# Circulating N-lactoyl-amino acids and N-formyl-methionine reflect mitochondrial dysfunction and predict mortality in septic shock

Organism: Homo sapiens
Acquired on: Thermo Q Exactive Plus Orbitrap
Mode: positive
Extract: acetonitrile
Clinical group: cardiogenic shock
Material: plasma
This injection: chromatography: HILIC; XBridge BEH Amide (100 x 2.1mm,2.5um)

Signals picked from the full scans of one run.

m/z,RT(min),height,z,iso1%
384.274,2.43,2.2e5,-,-
885.229,2.43,1.8e5,1,59
112.051,2.43,1.8e5,-,-
157.097,2.43,1.7e5,-,-
827.535,2.43,1.6e5,-,-
95.024,2.43,1.5e5,-,-
856.887,2.43,1.4e5,-,-
641.390,2.43,1.4e5,-,-
178.086,2.43,1.4e5,-,-
84.044,2.43,1.3e5,-,-
251.077,2.43,1.3e5,-,-
303.236,2.43,1.2e5,-,-
148.097,2.43,1.2e5,-,-
871.561,2.43,1.2e5,-,-
182.078,2.43,1.1e5,-,-
471.186,2.43,1.1e5,-,-
315.168,2.43,1.1e5,-,-
212.074,2.43,1.1e5,-,-
449.197,2.43,1.0e5,-,-
593.333,2.43,1.0e5,-,-
657.082,2.43,1.0e5,-,-
550.108,2.43,8.9e4,-,-
298.186,2.43,8.8e4,-,-
277.143,2.43,8.2e4,-,-
723.212,2.43,7.7e4,-,-
109.032,2.45,3.5e5,-,-
493.168,2.45,3.3e5,-,-
128.071,2.45,1.9e5,-,-
142.086,2.45,1.3e5,-,-
712.205,2.45,1.2e5,-,-
295.154,2.45,1.0e5,-,-
842.546,2.45,9.1e4,-,-
734.217,2.45,8.8e4,-,-
900.239,2.45,7.8e4,1,61
145.097,2.47,7.8e5,-,-
228.069,2.47,3.7e5,1,12
488.213,2.47,2.7e5,1,23
141.004,2.47,1.3e5,-,-
167.034,2.47,1.1e5,-,-
701.449,2.47,9.7e4,-,-
